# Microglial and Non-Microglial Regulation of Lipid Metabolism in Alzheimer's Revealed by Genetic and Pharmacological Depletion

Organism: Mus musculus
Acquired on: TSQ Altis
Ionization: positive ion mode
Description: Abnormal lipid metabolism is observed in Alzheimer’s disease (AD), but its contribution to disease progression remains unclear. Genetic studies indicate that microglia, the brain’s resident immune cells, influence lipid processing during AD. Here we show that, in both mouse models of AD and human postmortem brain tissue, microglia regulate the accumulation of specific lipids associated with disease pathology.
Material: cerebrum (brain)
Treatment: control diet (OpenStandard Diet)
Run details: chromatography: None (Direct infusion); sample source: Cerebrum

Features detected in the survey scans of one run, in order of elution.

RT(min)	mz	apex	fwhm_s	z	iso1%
0.21	720.1	2.7e5	12	-	-
0.21	901.8	2.6e5	18	-	-
0.21	686.7	2.5e5	12	-	-
0.21	904.7	2.3e5	11	-	-
0.21	667.1	2.3e5	6	-	-
0.21	641.7	1.9e5	22	-	-
0.21	642.3	1.8e5	43	-	-
0.21	663.3	1.8e5	6	-	-
0.21	650.5	1.7e5	25	-	-
0.23	823.0	5.0e5	6	-	-
0.23	729.7	3.3e5	10	-	-
0.23	945.4	2.9e5	12	-	-
0.23	916.3	2.5e5	8	-	-
0.23	954.3	2.5e5	13	-	-
0.23	676.7	2.2e5	6	-	-
0.23	977.1	2.0e5	15	-	-
0.23	611.0	1.9e5	24	-	-
0.23	607.5	1.8e5	18	-	-
0.23	634.1	1.6e5	12	-	-
0.24	898.8	3.0e5	16	-	-
0.24	986.4	2.0e5	20	-	-
0.25	707.4	3.9e5	7	-	-
0.25	910.1	2.2e5	15	-	-
0.25	629.0	2.0e5	7	-	-
0.25	891.1	2.0e5	7	-	-
0.25	656.7	1.3e5	6	-	-
0.27	950.3	2.7e5	7	1	90
0.27	677.1	2.6e5	10	-	-
0.27	993.5	2.5e5	41	-	-
0.27	859.2	2.3e5	6	-	-
0.27	620.7	1.9e5	13	-	-
0.27	660.0	1.8e5	21	-	-
0.27	665.4	1.8e5	31	-	-
0.27	616.9	1.8e5	6	-	-
0.27	612.7	1.6e5	6	-	-
0.28	915.8	3.1e5	40	-	-
0.28	666.6	2.3e5	8	-	-
0.28	890.2	2.1e5	8	-	-
0.28	985.0	2.0e5	10	-	-
0.28	884.0	2.0e5	7	-	-
0.28	678.1	1.8e5	15	-	-
0.29	947.3	2.7e5	21	-	-
0.29	929.5	2.6e5	14	-	-
0.29	664.9	1.6e5	6	-	-
0.31	970.6	2.7e5	16	-	-
0.31	677.5	2.5e5	3	-	-
0.31	669.7	2.2e5	9	-	-
0.31	919.2	2.0e5	18	-	-
0.32	824.1	4.0e5	7	-	-
0.32	968.1	2.1e5	14	-	-
0.33	902.9	2.5e5	17	-	-
0.33	934.6	2.3e5	18	-	-
0.33	911.1	2.2e5	14	-	-
0.33	715.8	2.1e5	7	-	-
0.33	649.5	1.7e5	24	-	-
0.35	748.8	9.5e5	8	-	-
0.35	911.9	2.6e5	18	-	-
0.35	912.6	2.5e5	16	-	-
0.35	979.3	2.5e5	6	-	-
0.36	992.2	2.7e5	10	-	-
0.36	642.9	1.7e5	10	-	-
0.37	821.9	5.0e5	12	-	-
0.37	996.0	2.3e5	10	-	-
0.37	923.0	2.0e5	6	-	-
0.37	639.8	1.9e5	18	-	-
0.37	959.0	1.6e5	6	-	-
0.39	973.7	2.8e5	20	1	80
0.39	873.8	2.5e5	22	-	-
0.39	865.4	2.4e5	18	-	-
0.39	881.8	2.1e5	6	-	-
0.39	618.7	1.9e5	6	-	-
0.39	643.9	1.3e5	20	-	-
0.40	913.5	3.6e5	9	-	-
0.40	718.9	3.1e5	12	-	-
0.40	890.7	2.7e5	30	-	-
0.40	933.7	2.6e5	48	-	-
0.40	949.6	2.4e5	19	-	-
0.40	880.1	2.2e5	9	-	-
0.40	635.6	1.7e5	6	-	-
0.40	604.9	1.5e5	10	-	-
0.40	652.9	1.5e5	6	-	-
0.41	925.4	3.0e5	22	-	-
0.41	958.6	2.7e5	43	-	-
0.41	887.0	2.6e5	6	-	-
0.41	996.7	2.4e5	18	-	-
0.41	953.9	2.3e5	15	-	-
0.41	659.5	2.2e5	12	-	-
0.41	965.9	2.2e5	28	-	-
0.41	624.7	2.2e5	22	-	-
0.41	661.0	1.9e5	13	-	-
0.41	867.1	1.6e5	10	-	-
0.41	613.8	1.5e5	9	-	-
0.43	822.8	5.8e5	6	-	-
0.43	897.7	3.8e5	12	-	-
0.43	825.9	2.9e5	6	-	-
0.43	713.5	2.8e5	12	-	-
0.43	719.6	2.7e5	11	-	-
0.43	989.5	2.6e5	26	-	-
0.43	632.7	2.3e5	6	-	-
0.43	979.1	2.2e5	10	-	-
